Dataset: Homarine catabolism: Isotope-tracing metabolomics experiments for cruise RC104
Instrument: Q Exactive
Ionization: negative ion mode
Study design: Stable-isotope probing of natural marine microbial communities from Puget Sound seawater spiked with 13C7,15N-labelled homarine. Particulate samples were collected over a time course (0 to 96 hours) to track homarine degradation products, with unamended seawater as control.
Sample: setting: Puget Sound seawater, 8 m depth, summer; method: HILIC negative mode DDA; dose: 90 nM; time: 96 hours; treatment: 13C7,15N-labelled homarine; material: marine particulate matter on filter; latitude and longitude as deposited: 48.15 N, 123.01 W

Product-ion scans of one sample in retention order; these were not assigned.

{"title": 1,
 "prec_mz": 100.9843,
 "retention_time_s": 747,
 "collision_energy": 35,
 "mz": [56.9946, 58.0285, 60.9918, 74.9925],
 "rel_int": [1000, 611, 351, 772]}

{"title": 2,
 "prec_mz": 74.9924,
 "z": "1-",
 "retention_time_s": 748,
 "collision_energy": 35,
 "mz": [74.9926],
 "rel_int": [1000]}

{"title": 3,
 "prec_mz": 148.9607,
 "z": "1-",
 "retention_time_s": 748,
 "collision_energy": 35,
 "mz": [74.9926, 106.0397, 148.9609],
 "rel_int": [610, 25, 1000]}

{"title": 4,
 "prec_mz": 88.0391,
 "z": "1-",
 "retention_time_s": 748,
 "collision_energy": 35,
 "mz": [61.2863, 62.3673, 64.0985, 73.1423, 75.8805, 85.7035, 88.0392],
 "rel_int": [24, 25, 25, 28, 28, 31, 1000]}

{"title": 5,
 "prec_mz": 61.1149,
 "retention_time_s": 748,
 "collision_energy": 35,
 "mz": [60.9919],
 "rel_int": [1000]}

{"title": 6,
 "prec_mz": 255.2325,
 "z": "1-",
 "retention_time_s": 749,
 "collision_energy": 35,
 "mz": [255.2327],
 "rel_int": [1000]}

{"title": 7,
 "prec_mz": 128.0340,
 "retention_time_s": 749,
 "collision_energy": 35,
 "mz": [72.8824, 79.9560, 82.0286, 84.0441, 96.9910, 115.0024, 128.0342],
 "rel_int": [13, 24, 38, 15, 12, 13, 1000]}

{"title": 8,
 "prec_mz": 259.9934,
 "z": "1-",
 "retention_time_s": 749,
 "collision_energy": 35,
 "mz": [168.0142, 183.9921, 186.0248, 202.9717, 211.9723, 213.9880, 220.9432, 224.2180, 241.9831, 259.9938],
 "rel_int": [229, 66, 74, 122, 133, 171, 47, 50, 1000, 796]}

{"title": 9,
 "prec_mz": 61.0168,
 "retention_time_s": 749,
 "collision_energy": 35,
 "mz": [60.9919],
 "rel_int": [1000]}

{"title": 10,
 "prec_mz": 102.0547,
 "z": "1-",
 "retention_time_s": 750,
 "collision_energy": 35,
 "mz": [63.9155, 69.9841, 73.0283, 73.8755, 74.9445, 74.9927, 102.0548],
 "rel_int": [19, 21, 156, 16, 18, 36, 1000]}

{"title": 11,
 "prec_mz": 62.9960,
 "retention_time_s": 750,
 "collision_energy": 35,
 "mz": [60.9919, 62.9961],
 "rel_int": [5, 1000]}

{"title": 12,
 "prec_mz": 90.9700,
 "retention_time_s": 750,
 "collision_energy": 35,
 "mz": [50.0024, 74.9895, 90.9701],
 "rel_int": [23, 102, 1000]}

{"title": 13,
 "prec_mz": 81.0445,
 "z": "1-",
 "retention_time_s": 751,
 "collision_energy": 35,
 "mz": [62.9628, 64.0180, 65.0133, 78.9578, 81.0445],
 "rel_int": [15, 46, 169, 189, 1000]}

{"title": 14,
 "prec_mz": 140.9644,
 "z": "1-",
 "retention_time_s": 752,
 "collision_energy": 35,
 "mz": [63.9612, 74.9925],
 "rel_int": [61, 1000]}

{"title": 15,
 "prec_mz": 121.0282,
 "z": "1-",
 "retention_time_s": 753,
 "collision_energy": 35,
 "mz": [51.8933, 65.9973, 93.0333, 94.0287, 94.9917, 118.9289, 121.0284],
 "rel_int": [74, 120, 492, 87, 287, 70, 1000]}

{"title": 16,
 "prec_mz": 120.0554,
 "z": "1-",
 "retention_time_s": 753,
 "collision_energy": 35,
 "mz": [61.9871, 75.9702, 76.0334, 90.0605, 120.0555],
 "rel_int": [47, 24, 29, 26, 1000]}

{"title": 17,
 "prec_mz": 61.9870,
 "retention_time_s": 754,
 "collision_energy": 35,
 "mz": [61.9871, 61.9951],
 "rel_int": [1000, 207]}

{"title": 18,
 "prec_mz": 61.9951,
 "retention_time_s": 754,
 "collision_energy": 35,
 "mz": [61.9871, 61.9951],
 "rel_int": [1000, 205]}

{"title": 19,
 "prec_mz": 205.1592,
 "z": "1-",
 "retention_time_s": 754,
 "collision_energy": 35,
 "mz": [73.0487, 84.9456, 89.9246, 97.9535, 99.9327, 106.9273, 128.9356, 143.9593, 145.0497, 205.1593],
 "rel_int": [6, 5, 15, 7, 8, 5, 8, 14, 10, 1000]}

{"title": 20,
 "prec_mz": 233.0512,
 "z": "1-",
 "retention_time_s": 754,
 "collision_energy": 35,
 "mz": [55.0483, 64.0633, 71.0128, 74.9925, 78.9577, 184.9466, 192.9715, 206.9521, 215.0408, 233.0514],
 "rel_int": [8, 8, 9, 15, 17, 13, 49, 19, 28, 1000]}

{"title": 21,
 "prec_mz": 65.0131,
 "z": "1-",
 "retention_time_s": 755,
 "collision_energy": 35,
 "mz": [64.0055, 64.9690, 65.0133],
 "rel_int": [23, 14, 1000]}

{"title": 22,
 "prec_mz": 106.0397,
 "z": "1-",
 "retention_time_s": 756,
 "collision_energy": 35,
 "mz": [59.9952, 64.0180, 65.0133, 102.9220, 106.0398],
 "rel_int": [11, 108, 149, 7, 1000]}

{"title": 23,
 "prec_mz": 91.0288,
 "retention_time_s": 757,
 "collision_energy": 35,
 "mz": [50.0024, 74.9895, 91.0289],
 "rel_int": [262, 949, 1000]}

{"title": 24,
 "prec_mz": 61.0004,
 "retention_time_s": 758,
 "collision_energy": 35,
 "mz": [60.9919],
 "rel_int": [1000]}

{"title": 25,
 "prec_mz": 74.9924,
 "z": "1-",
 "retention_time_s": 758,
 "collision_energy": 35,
 "mz": [74.9926],
 "rel_int": [1000]}

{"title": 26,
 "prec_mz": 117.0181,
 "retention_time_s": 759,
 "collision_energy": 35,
 "mz": [73.0282, 90.0085, 99.0074, 99.9245, 117.0181],
 "rel_int": [1000, 50, 102, 54, 242]}

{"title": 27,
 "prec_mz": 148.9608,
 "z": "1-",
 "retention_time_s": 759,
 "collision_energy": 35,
 "mz": [74.9925, 75.9933, 148.9608],
 "rel_int": [601, 22, 1000]}

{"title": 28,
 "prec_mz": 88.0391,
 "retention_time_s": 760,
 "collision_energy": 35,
 "mz": [66.9538, 81.0570, 81.8843, 88.0391],
 "rel_int": [15, 18, 14, 1000]}

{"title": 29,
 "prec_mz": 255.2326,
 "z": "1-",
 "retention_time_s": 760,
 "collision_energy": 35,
 "mz": [78.9577, 217.7864, 217.7991, 241.9226, 255.2328],
 "rel_int": [5, 12, 6, 5, 1000]}

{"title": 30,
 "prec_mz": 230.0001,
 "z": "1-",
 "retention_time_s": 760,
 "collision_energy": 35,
 "mz": [83.9928, 111.9877, 126.0036, 169.9788, 172.0091, 174.9943, 183.9945, 211.9896, 221.1816, 230.0003],
 "rel_int": [125, 234, 104, 112, 289, 247, 1000, 195, 139, 569]}

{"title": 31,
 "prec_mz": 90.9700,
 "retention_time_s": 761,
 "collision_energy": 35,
 "mz": [50.0024, 59.0123, 59.9659, 64.9283, 64.9604, 74.9895, 90.9701],
 "rel_int": [20, 7, 12, 7, 9, 88, 1000]}

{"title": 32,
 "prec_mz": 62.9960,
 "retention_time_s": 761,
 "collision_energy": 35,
 "mz": [60.9918, 62.9961],
 "rel_int": [5, 1000]}

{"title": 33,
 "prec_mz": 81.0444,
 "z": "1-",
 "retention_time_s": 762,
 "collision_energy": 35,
 "mz": [62.9629, 64.0181, 65.0133, 78.9578, 81.0446],
 "rel_int": [19, 49, 171, 285, 1000]}

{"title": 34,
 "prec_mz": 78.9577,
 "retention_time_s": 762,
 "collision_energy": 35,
 "mz": [78.9176, 78.9578, 79.0289],
 "rel_int": [415, 1000, 10]}

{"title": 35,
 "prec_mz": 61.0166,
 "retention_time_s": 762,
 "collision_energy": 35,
 "mz": [60.9919],
 "rel_int": [1000]}

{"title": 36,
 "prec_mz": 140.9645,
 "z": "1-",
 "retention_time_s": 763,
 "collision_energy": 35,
 "mz": [63.9612, 74.9925],
 "rel_int": [54, 1000]}

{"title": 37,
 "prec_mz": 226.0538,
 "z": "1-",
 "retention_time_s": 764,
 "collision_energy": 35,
 "mz": [57.0333, 63.9613, 78.9578, 92.0492, 93.0333, 141.0005, 156.0115, 194.9372, 218.7944, 226.0539],
 "rel_int": [1000, 32, 94, 87, 44, 304, 935, 43, 88, 611]}

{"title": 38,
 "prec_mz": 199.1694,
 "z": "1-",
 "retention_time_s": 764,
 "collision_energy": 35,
 "mz": [74.9925, 78.9578, 124.9814, 132.9833, 133.9841, 162.0004, 171.0056, 172.9760, 173.9766, 199.1697],
 "rel_int": [560, 615, 66, 744, 116, 119, 118, 862, 117, 1000]}

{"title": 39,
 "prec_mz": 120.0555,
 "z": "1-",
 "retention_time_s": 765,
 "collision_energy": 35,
 "mz": [61.9871, 67.9699, 72.9390, 104.9835, 117.0381, 120.0555],
 "rel_int": [90, 29, 28, 27, 29, 1000]}

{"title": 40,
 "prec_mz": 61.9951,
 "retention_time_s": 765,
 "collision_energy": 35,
 "mz": [61.9871, 61.9951],
 "rel_int": [1000, 223]}

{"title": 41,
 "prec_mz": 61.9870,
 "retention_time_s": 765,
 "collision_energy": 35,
 "mz": [61.9871, 61.9951],
 "rel_int": [1000, 230]}

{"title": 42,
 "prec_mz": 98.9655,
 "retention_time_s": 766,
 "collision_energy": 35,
 "mz": [55.0002, 60.9919, 71.0126, 72.8768, 82.9530],
 "rel_int": [624, 814, 901, 685, 1000]}

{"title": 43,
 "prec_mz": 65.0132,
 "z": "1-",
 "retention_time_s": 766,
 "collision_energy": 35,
 "mz": [64.0055, 64.9691, 65.0133],
 "rel_int": [24, 14, 1000]}

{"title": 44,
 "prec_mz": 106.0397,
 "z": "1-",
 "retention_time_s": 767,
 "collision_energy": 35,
 "mz": [59.9952, 64.0180, 65.0133, 79.0290, 106.0398],
 "rel_int": [9, 99, 145, 6, 1000]}

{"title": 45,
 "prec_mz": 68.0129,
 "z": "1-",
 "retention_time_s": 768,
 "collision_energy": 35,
 "mz": [50.0024, 57.5315, 61.5533, 65.9973, 68.0129],
 "rel_int": [363, 12, 13, 35, 1000]}

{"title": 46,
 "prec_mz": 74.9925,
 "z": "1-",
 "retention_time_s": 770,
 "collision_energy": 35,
 "mz": [74.9925],
 "rel_int": [1000]}

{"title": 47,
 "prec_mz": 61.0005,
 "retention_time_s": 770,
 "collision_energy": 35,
 "mz": [60.9919],
 "rel_int": [1000]}

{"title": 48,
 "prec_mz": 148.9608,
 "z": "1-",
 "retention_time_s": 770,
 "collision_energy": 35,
 "mz": [74.9925, 106.0397, 148.9608],
 "rel_int": [601, 22, 1000]}

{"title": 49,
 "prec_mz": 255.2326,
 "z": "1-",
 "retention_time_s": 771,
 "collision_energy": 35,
 "mz": [76.0760, 78.9578, 228.9325, 241.9225, 255.2327],
 "rel_int": [5, 5, 5, 5, 1000]}

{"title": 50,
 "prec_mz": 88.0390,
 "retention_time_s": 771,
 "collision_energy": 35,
 "mz": [58.9672, 59.2155, 63.4063, 64.1545, 72.8728, 73.2727, 79.5795, 83.3300, 88.0392],
 "rel_int": [17, 14, 15, 15, 15, 17, 15, 15, 1000]}

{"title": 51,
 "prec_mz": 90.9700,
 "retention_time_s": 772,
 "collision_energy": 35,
 "mz": [50.0024, 73.0662, 74.9896, 90.9701],
 "rel_int": [25, 7, 87, 1000]}

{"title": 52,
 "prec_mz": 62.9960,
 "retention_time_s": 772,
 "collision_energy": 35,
 "mz": [60.9919, 62.9961],
 "rel_int": [6, 1000]}

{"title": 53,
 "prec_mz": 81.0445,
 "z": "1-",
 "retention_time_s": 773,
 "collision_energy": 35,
 "mz": [62.9629, 64.0180, 65.0133, 78.9578, 81.0445],
 "rel_int": [13, 65, 185, 235, 1000]}

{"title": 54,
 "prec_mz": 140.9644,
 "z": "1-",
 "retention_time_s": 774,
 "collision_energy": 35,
 "mz": [63.9611, 74.9925],
 "rel_int": [52, 1000]}

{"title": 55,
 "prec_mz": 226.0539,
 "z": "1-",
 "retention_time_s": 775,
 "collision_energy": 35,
 "mz": [57.0333, 63.9613, 78.9579, 92.0492, 93.0333, 141.0004, 156.0115, 194.9371, 221.1022, 226.0538],
 "rel_int": [990, 43, 57, 106, 47, 261, 1000, 37, 40, 629]}

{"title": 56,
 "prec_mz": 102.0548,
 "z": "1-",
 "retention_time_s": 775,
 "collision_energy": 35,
 "mz": [62.8505, 63.5214, 69.7822, 71.5703, 72.8490, 73.0282, 74.9925, 76.4327, 81.2337, 102.0547],
 "rel_int": [58, 59, 72, 61, 64, 519, 123, 63, 64, 1000]}

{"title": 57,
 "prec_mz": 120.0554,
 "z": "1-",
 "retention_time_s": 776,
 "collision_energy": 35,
 "mz": [53.9793, 61.9871, 65.0133, 75.9973, 76.0526, 79.9561, 91.1031, 92.0062, 120.0555],
 "rel_int": [22, 54, 37, 23, 24, 26, 20, 23, 1000]}

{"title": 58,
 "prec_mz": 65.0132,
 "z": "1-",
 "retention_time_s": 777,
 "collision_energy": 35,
 "mz": [63.9612, 64.0054, 64.9690, 65.0133],
 "rel_int": [6, 20, 21, 1000]}

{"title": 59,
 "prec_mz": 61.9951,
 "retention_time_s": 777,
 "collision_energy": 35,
 "mz": [61.9871, 61.9951],
 "rel_int": [1000, 222]}

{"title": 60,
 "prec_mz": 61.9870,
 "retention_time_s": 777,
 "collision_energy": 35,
 "mz": [61.9871, 61.9951],
 "rel_int": [1000, 233]}

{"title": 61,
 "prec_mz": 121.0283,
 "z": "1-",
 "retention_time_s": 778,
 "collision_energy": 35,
 "mz": [60.9899, 63.9058, 65.0134, 65.9973, 78.9578, 93.0333, 94.0283, 94.9916, 121.0284],
 "rel_int": [61, 66, 84, 169, 80, 445, 85, 247, 1000]}

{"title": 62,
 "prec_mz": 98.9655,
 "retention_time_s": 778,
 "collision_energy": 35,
 "mz": [63.9226, 82.9528],
 "rel_int": [496, 1000]}

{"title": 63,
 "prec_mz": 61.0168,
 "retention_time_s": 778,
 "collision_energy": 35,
 "mz": [60.9918],
 "rel_int": [1000]}

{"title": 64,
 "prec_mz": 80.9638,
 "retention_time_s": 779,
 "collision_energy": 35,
 "mz": [64.0180, 65.0133, 78.9578, 80.9639],
 "rel_int": [25, 126, 128, 1000]}

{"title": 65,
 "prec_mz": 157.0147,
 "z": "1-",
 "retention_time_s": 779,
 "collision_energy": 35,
 "mz": [74.9926, 78.9721, 79.9799, 90.9701, 92.0493, 93.0527, 115.0290, 130.0400, 133.9841, 157.0152],
 "rel_int": [163, 45, 51, 1000, 127, 501, 46, 128, 98, 874]}

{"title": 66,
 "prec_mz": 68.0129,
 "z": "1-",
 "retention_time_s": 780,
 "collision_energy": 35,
 "mz": [50.0024, 65.9973, 68.0129],
 "rel_int": [385, 23, 1000]}

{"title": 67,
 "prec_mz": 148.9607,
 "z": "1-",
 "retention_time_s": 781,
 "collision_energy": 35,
 "mz": [74.9926, 148.9609],
 "rel_int": [617, 1000]}

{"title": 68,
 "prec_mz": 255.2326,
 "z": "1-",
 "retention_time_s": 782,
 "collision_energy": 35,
 "mz": [74.9925, 116.9640, 172.9761, 214.9332, 224.2426, 241.9230, 255.2327],
 "rel_int": [6, 5, 6, 6, 7, 6, 1000]}

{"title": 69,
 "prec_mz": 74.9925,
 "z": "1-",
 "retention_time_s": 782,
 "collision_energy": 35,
 "mz": [74.9925],
 "rel_int": [1000]}

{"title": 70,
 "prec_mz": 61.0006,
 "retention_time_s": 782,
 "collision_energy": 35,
 "mz": [60.9918],
 "rel_int": [1000]}

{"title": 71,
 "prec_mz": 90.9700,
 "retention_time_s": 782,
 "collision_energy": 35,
 "mz": [50.0023, 59.9659, 74.9896, 90.9701],
 "rel_int": [14, 9, 76, 1000]}

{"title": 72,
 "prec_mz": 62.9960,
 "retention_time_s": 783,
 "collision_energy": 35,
 "mz": [62.9961],
 "rel_int": [1000]}

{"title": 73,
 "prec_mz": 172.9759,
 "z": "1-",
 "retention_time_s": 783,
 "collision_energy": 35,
 "mz": [74.9926, 78.9578, 80.9620, 90.9702, 111.0075, 130.9994, 132.0555, 132.9833, 154.9464, 172.9760],
 "rel_int": [467, 455, 403, 212, 91, 69, 61, 1000, 433, 819]}

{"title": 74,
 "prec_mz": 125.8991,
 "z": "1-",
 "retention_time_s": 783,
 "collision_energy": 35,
 "mz": [51.7645, 68.1263, 78.3350, 93.3405, 123.6154, 125.8987],
 "rel_int": [20, 23, 23, 19, 19, 1000]}

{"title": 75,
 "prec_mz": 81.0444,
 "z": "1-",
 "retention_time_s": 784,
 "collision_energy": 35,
 "mz": [64.0180, 65.0133, 78.9578, 81.0445],
 "rel_int": [46, 173, 167, 1000]}

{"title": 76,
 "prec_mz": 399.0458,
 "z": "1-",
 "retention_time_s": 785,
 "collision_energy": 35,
 "mz": [78.9578, 96.9684, 152.9948, 171.0056, 227.0323, 245.0430, 399.0461],
 "rel_int": [880, 36, 111, 1000, 43, 42, 391]}

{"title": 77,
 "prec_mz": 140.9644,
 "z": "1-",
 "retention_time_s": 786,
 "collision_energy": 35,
 "mz": [63.9612, 74.9925],
 "rel_int": [53, 1000]}

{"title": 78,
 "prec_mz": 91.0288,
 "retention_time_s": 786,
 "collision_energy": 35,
 "mz": [50.0023, 59.0126, 72.9861, 72.9885, 74.9895, 91.0289],
 "rel_int": [198, 60, 55, 58, 819, 1000]}

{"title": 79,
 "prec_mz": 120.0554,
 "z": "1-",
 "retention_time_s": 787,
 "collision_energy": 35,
 "mz": [50.9364, 61.9871, 65.0132, 66.8965, 76.0484, 79.0288, 79.9560, 120.0555],
 "rel_int": [21, 59, 50, 22, 29, 53, 45, 1000]}

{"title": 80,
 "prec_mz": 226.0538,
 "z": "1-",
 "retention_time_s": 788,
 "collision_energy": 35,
 "mz": [57.0334, 63.9612, 78.9579, 92.0493, 93.0333, 141.0005, 156.0115, 194.9370, 226.0538],
 "rel_int": [871, 37, 58, 61, 39, 265, 1000, 33, 534]}

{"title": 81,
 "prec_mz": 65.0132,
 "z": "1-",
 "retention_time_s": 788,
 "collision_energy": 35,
 "mz": [64.0055, 64.9691, 65.0133],
 "rel_int": [20, 14, 1000]}

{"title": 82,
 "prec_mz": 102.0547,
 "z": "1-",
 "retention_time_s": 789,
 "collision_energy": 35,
 "mz": [58.0786, 67.0331, 73.0282, 74.9926, 102.0548],
 "rel_int": [75, 79, 555, 90, 1000]}

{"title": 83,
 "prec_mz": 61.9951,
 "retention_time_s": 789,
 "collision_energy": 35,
 "mz": [61.9871, 61.9951],
 "rel_int": [1000, 240]}

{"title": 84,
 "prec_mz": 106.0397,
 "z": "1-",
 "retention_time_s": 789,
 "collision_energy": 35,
 "mz": [59.9953, 64.0180, 65.0133, 79.0289, 106.0399],
 "rel_int": [15, 117, 142, 9, 1000]}

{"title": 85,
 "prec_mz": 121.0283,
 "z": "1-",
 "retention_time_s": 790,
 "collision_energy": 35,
 "mz": [59.0744, 65.9973, 76.9169, 93.0333, 94.0399, 94.9917, 101.0924, 121.0283],
 "rel_int": [62, 181, 62, 382, 81, 298, 72, 1000]}

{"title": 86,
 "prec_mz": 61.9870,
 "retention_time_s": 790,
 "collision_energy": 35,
 "mz": [61.9871, 61.9951],
 "rel_int": [1000, 256]}

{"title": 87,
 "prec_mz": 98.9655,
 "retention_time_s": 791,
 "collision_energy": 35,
 "mz": [57.0333, 59.0856, 60.9919],
 "rel_int": [642, 463, 1000]}

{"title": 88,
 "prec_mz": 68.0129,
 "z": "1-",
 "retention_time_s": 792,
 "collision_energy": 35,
 "mz": [50.0024, 65.9974, 68.0129],
 "rel_int": [357, 33, 1000]}

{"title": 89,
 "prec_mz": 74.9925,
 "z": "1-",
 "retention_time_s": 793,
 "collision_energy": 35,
 "mz": [74.9925],
 "rel_int": [1000]}

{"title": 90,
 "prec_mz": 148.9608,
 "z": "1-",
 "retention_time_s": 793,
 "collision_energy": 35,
 "mz": [74.9925, 148.9608],
 "rel_int": [557, 1000]}

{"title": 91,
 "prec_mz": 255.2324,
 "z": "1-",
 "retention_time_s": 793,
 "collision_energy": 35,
 "mz": [74.9925, 78.9577, 172.9762, 228.9324, 229.9339, 241.9232, 255.2328],
 "rel_int": [12, 6, 5, 10, 5, 16, 1000]}

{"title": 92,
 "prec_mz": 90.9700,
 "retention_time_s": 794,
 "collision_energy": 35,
 "mz": [50.0024, 59.0125, 62.0770, 74.9896, 90.9701],
 "rel_int": [21, 5, 7, 73, 1000]}

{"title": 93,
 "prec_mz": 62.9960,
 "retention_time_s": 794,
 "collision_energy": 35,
 "mz": [60.9920, 62.9961],
 "rel_int": [5, 1000]}

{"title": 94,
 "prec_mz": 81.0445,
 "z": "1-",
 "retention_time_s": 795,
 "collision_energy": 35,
 "mz": [64.0180, 65.0133, 78.9578, 81.0446],
 "rel_int": [47, 207, 92, 1000]}

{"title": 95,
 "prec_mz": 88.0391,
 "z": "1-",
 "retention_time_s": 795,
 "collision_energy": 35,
 "mz": [55.9815, 59.0099, 86.1115, 88.0391],
 "rel_int": [43, 53, 42, 1000]}

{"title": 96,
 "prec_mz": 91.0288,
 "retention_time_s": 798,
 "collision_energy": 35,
 "mz": [50.0024, 59.0125, 59.9662, 67.0941, 74.9895, 75.9608, 91.0289],
 "rel_int": [236, 75, 73, 85, 1000, 84, 994]}

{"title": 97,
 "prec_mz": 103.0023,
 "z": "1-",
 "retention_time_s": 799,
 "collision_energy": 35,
 "mz": [59.0126, 74.9926, 76.9899, 103.0024],
 "rel_int": [1000, 833, 110, 68]}

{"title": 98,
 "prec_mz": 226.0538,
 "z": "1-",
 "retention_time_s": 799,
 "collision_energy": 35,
 "mz": [57.0333, 74.9926, 92.0492, 93.0331, 141.0005, 156.0115, 220.1221, 226.0538],
 "rel_int": [911, 39, 79, 38, 267, 1000, 67, 580]}

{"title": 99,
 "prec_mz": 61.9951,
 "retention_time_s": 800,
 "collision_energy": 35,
 "mz": [61.9871, 61.9951],
 "rel_int": [1000, 238]}

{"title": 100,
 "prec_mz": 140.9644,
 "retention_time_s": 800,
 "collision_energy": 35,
 "mz": [63.9611, 74.9925, 78.9578],
 "rel_int": [51, 1000, 58]}
